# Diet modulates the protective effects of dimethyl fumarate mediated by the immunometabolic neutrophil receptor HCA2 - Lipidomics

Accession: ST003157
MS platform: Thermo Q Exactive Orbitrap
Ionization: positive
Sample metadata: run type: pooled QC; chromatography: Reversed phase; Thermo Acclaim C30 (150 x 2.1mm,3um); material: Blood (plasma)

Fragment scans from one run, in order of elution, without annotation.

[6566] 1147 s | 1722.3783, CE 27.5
{"mz": [120.4227,164.3988,250.6080,315.9228,333.7682,346.3286,355.9775,922.0664,923.7166,924.7247], "I": [0.146,0.160,0.214,0.215,0.193,0.237,0.189,0.330,1.000,0.469]}

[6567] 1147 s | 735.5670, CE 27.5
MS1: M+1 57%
{"mz": [54.9410,65.9187,91.9489,91.9539,207.1976,236.7312,273.2173,341.7195,367.2253], "I": [0.058,0.056,0.145,0.105,0.068,0.067,0.072,0.091,1.000]}

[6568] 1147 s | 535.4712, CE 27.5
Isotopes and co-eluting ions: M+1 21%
{"mz": [57.0704,69.0703,85.1013,91.9501,97.1017,109.1015,175.0779,326.2637,449.0620,510.5529,535.4686], "I": [0.459,0.460,0.553,0.971,0.800,0.816,0.545,0.477,0.505,0.507,1.000]}

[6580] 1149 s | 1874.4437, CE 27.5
{"mz": [335.7320,337.2757,339.2255,493.2477,565.1030,619.4741,643.4722,645.4913,669.4871,670.4986,679.1522,693.4899,743.8177,795.5162,923.7131,924.7158,973.7270,974.7318,1019.1492,1039.4327], "I": [0.044,0.053,0.040,0.050,0.045,0.064,0.065,0.229,0.192,0.059,0.048,0.084,0.050,0.050,0.500,0.224,1.000,0.364,0.055,0.051]}

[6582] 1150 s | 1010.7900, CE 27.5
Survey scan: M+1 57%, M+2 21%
{"mz": [91.9476,91.9538,128.0297,209.9927,393.3537,510.0528], "I": [0.316,1.000,0.141,0.145,0.140,0.139]}

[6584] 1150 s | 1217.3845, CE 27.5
{"mz": [91.9517,149.0458,167.0558,220.9730,221.0844,225.0441,226.0434,233.2765,239.0958,240.0966,266.1583,299.0621,421.1246,676.2893], "I": [0.662,0.167,0.400,0.151,0.224,0.699,0.183,0.152,1.000,0.242,0.157,0.412,0.167,0.160]}

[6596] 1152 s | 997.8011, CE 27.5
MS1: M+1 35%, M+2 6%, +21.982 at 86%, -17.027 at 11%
{"mz": [91.9508,95.0860,96.0895,229.2371,293.7233,988.7255], "I": [1.000,0.335,0.408,0.371,0.339,0.501]}

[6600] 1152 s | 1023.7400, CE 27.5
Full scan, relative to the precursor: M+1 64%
{"mz": [80.1135,81.0027,91.9532,152.9035,153.0415,435.6667,582.3622,719.5045,831.7606,1023.7321], "I": [0.196,0.210,1.000,0.227,0.229,0.287,0.309,0.398,0.254,0.927]}

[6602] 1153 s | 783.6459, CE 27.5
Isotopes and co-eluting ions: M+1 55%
{"mz": [91.9514,95.0867,182.9756,184.0734,185.0799,500.1667,514.9714,583.4706,696.1171,783.6479], "I": [1.000,0.150,0.175,0.942,0.187,0.183,0.159,0.188,0.180,0.794]}

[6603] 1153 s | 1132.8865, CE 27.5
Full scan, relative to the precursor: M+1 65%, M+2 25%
{"mz": [86.0967,91.9481,91.9543,184.0739,414.1823,433.3369,477.0865,508.5873,629.6956], "I": [0.078,0.080,0.173,1.000,0.051,0.051,0.062,0.063,0.050]}

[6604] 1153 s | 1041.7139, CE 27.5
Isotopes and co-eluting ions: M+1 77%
{"mz": [91.9488,91.9550,117.9698,181.9935,231.0856,277.3475,339.8306,500.1215,973.7147,990.7115], "I": [0.796,0.504,0.268,0.253,0.252,0.267,0.266,0.281,1.000,0.314]}

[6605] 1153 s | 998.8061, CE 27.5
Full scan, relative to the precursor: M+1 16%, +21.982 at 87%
{"mz": [91.9532,156.8377,215.1542,219.1740,226.2025,599.7496,740.6888,842.3536], "I": [1.000,0.260,0.233,0.319,0.245,0.273,0.250,0.277]}

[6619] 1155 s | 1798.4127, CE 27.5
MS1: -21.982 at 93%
{"mz": [132.0501,189.9045,212.9772,334.9161,358.3212,605.2061,897.7014,923.7132,924.7189,1277.7936], "I": [0.177,0.198,0.206,0.257,0.267,0.277,0.731,1.000,0.657,0.341]}

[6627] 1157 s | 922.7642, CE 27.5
{"mz": [67.0545,81.0701,91.0545,91.9508,93.0703,94.0737,95.0856,96.0641,105.0695,107.0864,128.9212,137.1336,169.2084,188.1543,245.8550,400.1383,588.5845,799.4024,806.5634,840.0645,922.7612], "I": [0.242,0.294,0.148,0.477,0.173,0.154,0.243,0.125,0.131,0.171,0.151,0.156,0.164,0.195,0.145,0.165,0.200,0.160,0.154,0.160,1.000]}

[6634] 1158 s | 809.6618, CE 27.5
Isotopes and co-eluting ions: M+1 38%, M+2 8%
{"mz": [64.9645,91.9477,91.9538,116.9302,184.0743,323.0511,356.9235,553.9049,695.6849,779.5954,806.8535,809.6621], "I": [0.295,0.468,1.000,0.322,0.480,0.308,0.295,0.295,0.351,0.425,0.356,0.935]}

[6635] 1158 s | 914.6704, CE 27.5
{"mz": [63.9617,85.9093,91.9478,91.9531,107.0086,603.5271], "I": [0.344,0.305,0.378,1.000,0.305,0.392]}

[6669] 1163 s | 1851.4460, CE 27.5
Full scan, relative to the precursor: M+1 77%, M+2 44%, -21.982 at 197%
{"mz": [158.3842,258.8081,645.4901,646.4976,669.4944,923.7128,924.7236,949.7234,950.7336], "I": [0.075,0.109,0.398,0.129,0.379,0.798,0.420,1.000,0.475]}

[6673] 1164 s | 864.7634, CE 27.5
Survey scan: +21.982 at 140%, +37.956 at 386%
{"mz": [62.9802,91.9476,91.9528,95.0856,350.0203,352.4249,376.0660,456.2039,464.6870,559.2616,591.5057,612.2458], "I": [0.291,0.362,1.000,0.459,0.399,0.424,0.436,0.379,0.403,0.409,0.563,0.376]}

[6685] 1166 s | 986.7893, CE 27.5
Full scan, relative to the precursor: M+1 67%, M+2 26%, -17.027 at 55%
{"mz": [91.8974,91.9471,91.9534,93.9573,144.1528], "I": [0.106,0.306,1.000,0.117,0.139]}

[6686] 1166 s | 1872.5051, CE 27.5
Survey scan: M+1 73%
{"mz": [131.0859,133.1015,135.1174,145.1017,147.1172,157.1017,159.1177,161.1331,171.1174,175.1494,199.1485,201.1657,203.1796,263.2383,269.2278,270.2320,282.4765,287.2373,315.0013,337.2752,361.2760,374.9572,521.9605,599.5123,623.5081,624.5140,647.5063,1697.7141], "I": [0.198,0.345,0.145,0.166,0.194,0.124,0.128,0.127,0.110,0.166,0.089,0.163,0.519,0.133,0.271,0.094,0.084,0.152,0.095,1.000,0.156,0.094,0.101,0.232,0.806,0.371,0.182,0.137]}

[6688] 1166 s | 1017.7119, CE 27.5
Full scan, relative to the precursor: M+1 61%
{"mz": [91.9486,91.9546,104.0989,119.0865,152.8967,209.7617,276.8264,296.2988,337.2759,456.1491,482.5860,623.5059,645.4859,669.4840,949.7303], "I": [0.120,0.059,0.041,0.040,0.040,0.050,0.045,0.045,0.066,0.043,0.043,0.097,0.268,0.160,1.000]}

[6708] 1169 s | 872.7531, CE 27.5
{"mz": [91.9501,120.9230,136.8226,184.0739,407.1951,752.8909], "I": [1.000,0.232,0.226,0.790,0.283,0.295]}

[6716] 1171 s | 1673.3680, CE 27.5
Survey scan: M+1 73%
{"mz": [645.4854,646.4936,647.5132,669.4896,670.4933,923.7194,924.7125,949.7273,950.7328,950.9194], "I": [0.287,0.137,0.049,0.077,0.057,0.068,0.058,1.000,0.773,0.049]}

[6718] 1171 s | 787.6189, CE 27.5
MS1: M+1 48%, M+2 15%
{"mz": [91.9508,114.8660,145.9124,162.0421,184.0741,185.0771,300.7170,607.4150,746.6323], "I": [0.346,0.069,0.066,0.064,1.000,0.121,0.064,0.072,0.207]}

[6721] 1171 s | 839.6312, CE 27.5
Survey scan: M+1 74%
{"mz": [90.9769,91.9491,91.9556,162.1143,312.0115,467.4073,489.3896,521.4625,543.4401,549.4906,771.6504], "I": [0.105,0.380,0.174,0.063,0.066,0.064,0.083,0.062,0.085,0.094,1.000]}

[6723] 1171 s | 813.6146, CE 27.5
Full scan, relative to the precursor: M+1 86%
{"mz": [90.9770,91.9486,91.9547,98.8719,150.1243,184.0738,340.6968,372.2322,462.1597,467.4067,489.3920,495.4421,517.4223,523.4721,545.4529,547.3984,745.6342], "I": [0.065,0.110,0.114,0.043,0.044,0.532,0.055,0.047,0.045,0.054,0.092,0.176,0.086,0.065,0.087,0.044,1.000]}

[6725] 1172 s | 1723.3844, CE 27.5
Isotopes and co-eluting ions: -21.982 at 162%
{"mz": [126.2419,145.4529,162.0575,178.9082,202.1875,229.3154,231.4813,302.1426,386.6516,397.3681,406.4847,649.5200,671.5062,973.7267,999.7395,1000.7498,1659.5696], "I": [0.134,0.130,0.150,0.137,0.147,0.133,0.174,0.147,0.169,0.154,0.188,0.263,0.316,0.375,1.000,0.645,0.251]}

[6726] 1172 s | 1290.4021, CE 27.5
{"mz": [91.9516,158.9649,167.0564,170.0842,178.1945,225.0433,226.9529,239.0964,299.0626,303.0615,518.6887,849.5449], "I": [1.000,0.246,0.309,0.172,0.164,0.233,0.223,0.673,0.326,0.185,0.197,0.233]}

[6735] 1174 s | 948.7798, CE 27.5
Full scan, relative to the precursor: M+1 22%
{"mz": [67.0546,79.0543,81.0702,91.0546,91.9482,91.9541,93.0707,95.0859,109.1015,119.0858,121.1015,133.1014,169.0621,175.0156,263.8817,645.4817], "I": [0.639,0.432,0.525,0.565,0.803,1.000,0.470,0.812,0.557,0.456,0.463,0.462,0.356,0.362,0.408,0.438]}

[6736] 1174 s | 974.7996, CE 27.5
{"mz": [81.0705,89.1046,91.9516,213.8840,351.2308,645.4889,646.4894,718.4901,882.7273], "I": [0.355,0.240,1.000,0.291,0.397,0.381,0.489,0.307,0.305]}

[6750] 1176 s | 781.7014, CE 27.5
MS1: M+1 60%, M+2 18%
{"mz": [59.0608,91.9490,91.9545,92.9927,111.8926,112.0894,120.9913,126.0435,126.1469,162.0788,194.8884,270.1460,491.3424,525.7584,625.2070,741.8226], "I": [0.648,1.000,0.870,0.415,0.395,0.434,0.414,0.476,0.443,0.469,0.409,0.521,0.476,0.475,0.457,0.506]}

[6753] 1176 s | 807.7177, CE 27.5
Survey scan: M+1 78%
{"mz": [59.0608,91.9483,91.9544,184.0742,427.4433,700.2448], "I": [0.566,0.878,0.806,1.000,0.427,0.461]}

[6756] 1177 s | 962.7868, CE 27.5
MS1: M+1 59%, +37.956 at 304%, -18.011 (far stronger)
{"mz": [81.0785,91.0741,91.9511,165.1366,681.5312], "I": [0.224,0.203,1.000,0.204,0.251]}

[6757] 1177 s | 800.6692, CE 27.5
{"mz": [91.9488,91.9550,129.8949,142.9960,182.8252,279.2853,365.1280,408.2848,518.4203,674.3360,679.1359,697.4225,800.6697], "I": [0.862,0.520,0.172,0.176,0.157,0.178,0.204,0.176,0.224,0.210,0.203,0.204,1.000]}

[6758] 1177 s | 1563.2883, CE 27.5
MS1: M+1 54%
{"mz": [117.6996,129.2458,132.9386,146.7840,187.9282,203.0699,286.2202,403.3775,607.3894,1056.4557,1114.2688,1136.1090], "I": [0.429,0.468,0.467,0.523,0.604,0.635,0.611,0.772,0.858,1.000,0.951,0.907]}

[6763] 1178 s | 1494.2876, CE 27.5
{"mz": [467.4105,489.3913,517.4197,523.4699,543.4348,545.4532,571.4672,745.6329,771.6487], "I": [0.076,0.106,0.041,0.050,0.054,0.061,0.058,0.448,1.000]}

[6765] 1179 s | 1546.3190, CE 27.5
{"mz": [519.4412,521.4597,541.4235,543.4395,601.5246,623.5038,745.6318,771.6500,797.6650,823.6807], "I": [0.063,0.072,0.125,0.099,0.046,0.059,0.175,0.198,0.393,1.000]}

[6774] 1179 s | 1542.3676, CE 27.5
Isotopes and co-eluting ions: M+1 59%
{"mz": [109.1019,121.1016,123.1176,139.7590,164.5509,176.1773,183.1758,309.9217,439.3801,467.4071,468.4144,493.4304,495.4386,496.4489,519.4427,520.4442,521.4559,522.4599,523.4761,524.4743,547.4731,575.4974,576.5045,601.5193,602.5251,606.7946,1181.6892], "I": [0.447,0.139,0.205,0.123,0.119,0.123,0.350,0.114,0.229,0.271,0.178,0.157,0.582,0.225,1.000,0.446,0.896,0.428,0.326,0.158,0.250,0.227,0.147,0.492,0.324,0.126,0.155]}

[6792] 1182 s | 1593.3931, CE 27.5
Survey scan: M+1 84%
{"mz": [111.5744,114.1390,126.8693,129.1077,139.7784,142.5661,143.7074,163.8722,224.3521,229.8701,257.2115,397.8950,495.4451,519.4472,521.4566,547.4731,573.4880,575.5074,601.5237,677.2331,723.3531,1157.7986,1361.8337,1410.4270,1523.1537], "I": [0.117,0.124,0.099,0.107,0.114,0.109,0.122,0.126,0.147,0.136,0.143,0.193,0.328,1.000,0.881,0.357,0.206,0.512,0.496,0.223,0.208,0.233,0.218,0.208,0.251]}

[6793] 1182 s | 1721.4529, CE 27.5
{"mz": [121.1016,131.0856,144.4948,147.1168,149.1313,155.4906,175.1478,263.2406,276.9746,304.1954,354.9556,496.5956,519.4420,521.4576,593.9366,599.5067,609.4197,623.5096,1450.2032,1673.8240], "I": [0.171,0.251,0.177,0.235,0.180,0.217,0.187,0.260,0.236,0.262,0.258,0.323,0.589,0.593,0.281,1.000,0.316,0.477,0.354,0.375]}

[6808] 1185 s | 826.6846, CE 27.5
{"mz": [58.0286,91.9505,153.8894,173.1602,176.8465,207.8899,440.5378,610.9833,673.3285,826.6826], "I": [0.092,1.000,0.116,0.113,0.099,0.103,0.103,0.117,0.116,0.602]}

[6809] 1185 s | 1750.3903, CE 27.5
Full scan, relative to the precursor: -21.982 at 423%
{"mz": [147.1154,149.1347,159.0796,199.1100,342.6675,421.8352,548.4853,599.5051,601.5223,975.7451,992.7024,1010.7657,1249.2866,1464.4448,1524.7645,1533.6810,1551.1392], "I": [0.079,0.086,0.089,0.099,0.172,0.149,0.170,0.246,0.182,1.000,0.174,0.171,0.174,0.180,0.184,0.174,0.183]}

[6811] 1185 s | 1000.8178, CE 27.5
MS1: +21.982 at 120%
{"mz": [84.9104,91.0546,91.9491,91.9549,101.9120,117.0706,133.0576,199.0731], "I": [0.428,0.454,1.000,0.742,0.391,0.519,0.427,0.390]}

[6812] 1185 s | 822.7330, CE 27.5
{"mz": [91.9487,91.9549,95.0860,136.1586,148.9845,195.1546,200.0063,255.8842,523.4659,697.1972], "I": [1.000,0.720,0.406,0.379,0.459,0.356,0.383,0.410,0.516,0.397]}

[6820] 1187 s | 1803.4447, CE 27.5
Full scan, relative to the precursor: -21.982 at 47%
{"mz": [135.6431,154.3300,159.4022,160.9789,177.8856,283.0365,570.2347,621.4882,643.4795,645.4886,646.4890,647.5041,649.5274,662.2288,671.5034,672.5114,849.6989,899.7166,900.7178,925.7272,926.7360,949.7308,950.7271,975.7444,976.7502], "I": [0.045,0.051,0.053,0.064,0.058,0.061,0.091,0.230,0.156,0.144,0.119,0.189,0.100,0.084,0.193,0.108,0.268,0.495,0.157,0.567,0.263,0.248,0.155,1.000,0.539]}

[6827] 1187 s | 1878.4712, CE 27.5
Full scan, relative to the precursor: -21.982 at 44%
{"mz": [153.8098,165.4084,233.1489,290.2861,316.6048,357.2059,460.7873,647.5036,736.3520,875.7050,916.8192,925.7331,975.7408,1837.7166], "I": [0.114,0.103,0.136,0.131,0.137,0.145,0.152,0.246,0.175,0.166,0.193,0.575,1.000,0.236]}

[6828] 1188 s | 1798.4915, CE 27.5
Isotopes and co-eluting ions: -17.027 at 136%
{"mz": [124.1060,145.0999,146.0490,152.1213,179.5629,214.9552,234.3650,264.0143,317.4523,574.4956,599.5011,601.0480,1130.1011], "I": [0.565,0.460,0.571,0.430,0.583,0.629,0.603,0.656,0.657,0.863,1.000,0.737,0.947]}

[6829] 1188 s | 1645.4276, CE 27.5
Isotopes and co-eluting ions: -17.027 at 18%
{"mz": [189.9273,222.0646,234.9262,310.2616,314.7363,360.2335,463.1182,488.3571,503.5599,573.4874,599.5090,600.5060,755.7380,969.0066,1287.6343], "I": [0.373,0.434,0.447,0.456,0.441,0.468,0.542,0.437,0.535,1.000,0.731,0.729,0.554,0.562,0.589]}

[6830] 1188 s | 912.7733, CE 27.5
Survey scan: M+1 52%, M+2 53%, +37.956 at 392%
{"mz": [64.0766,77.9665,91.9508,150.9956,163.1280,344.2835,402.9328,662.7917], "I": [0.180,0.194,1.000,0.208,0.215,0.254,0.227,0.297]}

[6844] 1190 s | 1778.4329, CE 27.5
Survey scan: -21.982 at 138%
{"mz": [123.1170,133.1013,135.1167,137.1329,147.1173,149.1333,161.1332,163.1484,245.2266,263.2376,264.2419,337.2755,595.4729,597.4920,599.5049,600.5078,601.5117,602.5214,621.4905,643.4684,671.5078,875.7192,899.7112,901.7341,925.7274,951.7469,1375.6970], "I": [0.071,0.048,0.079,0.053,0.043,0.046,0.059,0.046,0.065,0.183,0.062,0.085,0.059,0.045,0.917,1.000,0.437,0.059,0.167,0.055,0.042,0.111,0.519,0.381,0.299,0.085,0.044]}

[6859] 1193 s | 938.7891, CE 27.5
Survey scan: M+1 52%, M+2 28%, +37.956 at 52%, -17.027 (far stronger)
{"mz": [71.0862,78.9381,91.9497,91.9559,509.6833,554.2517,746.4152], "I": [0.116,0.121,1.000,0.196,0.143,0.141,0.139]}
